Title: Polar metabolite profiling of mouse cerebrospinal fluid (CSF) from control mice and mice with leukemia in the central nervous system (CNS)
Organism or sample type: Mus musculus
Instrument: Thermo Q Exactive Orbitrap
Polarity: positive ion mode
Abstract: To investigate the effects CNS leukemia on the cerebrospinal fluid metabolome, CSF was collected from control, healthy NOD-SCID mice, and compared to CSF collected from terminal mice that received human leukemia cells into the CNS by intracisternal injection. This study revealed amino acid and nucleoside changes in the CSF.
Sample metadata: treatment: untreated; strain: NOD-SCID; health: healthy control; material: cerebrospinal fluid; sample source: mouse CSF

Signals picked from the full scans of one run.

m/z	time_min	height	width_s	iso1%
342.138	10.40	4.3e6	6	-
245.113	10.40	3.7e6	13	-
191.066	10.43	6.0e6	17	7
148.060	10.45	3.7e7	25	6
210.060	10.45	9.3e6	16	9
192.050	10.45	5.7e6	16	8
254.086	10.45	5.1e6	16	9
131.034	10.45	4.0e6	19	-
250.091	10.45	3.8e6	25	11
112.039	10.51	4.7e6	27	8
231.097	10.51	3.4e6	16	-
231.011	10.51	3.2e6	11	-
102.055	10.53	2.3e7	24	-
318.081	10.53	1.2e7	14	14
101.071	10.53	7.4e6	30	5
296.097	10.53	3.3e6	22	12
278.086	10.56	5.8e6	19	10
277.139	10.56	3.7e6	13	13
266.086	10.59	4.7e6	37	10
249.045	10.59	4.1e6	11	-
204.050	10.64	4.7e6	14	9
230.065	10.72	5.4e7	18	9
314.107	10.72	9.1e6	16	9
74.096	10.80	3.1e7	18	-
173.128	10.80	7.7e6	40	-
165.087	10.83	3.9e6	11	-
74.096	10.85	2.7e7	10	-
363.102	11.01	4.2e6	14	14
337.171	11.04	3.0e6	16	12
122.081	11.09	4.2e7	123	-
165.087	11.09	3.9e6	6	-
335.058	11.09	3.3e6	14	10
309.128	11.09	3.2e6	16	-
132.077	11.09	3.1e6	6	-
330.102	11.12	5.1e6	13	10
180.086	11.14	2.1e7	69	7
162.076	11.14	1.9e7	70	7
314.107	11.14	8.2e6	13	9
275.039	11.14	5.8e6	19	12
308.097	11.14	3.6e6	16	10
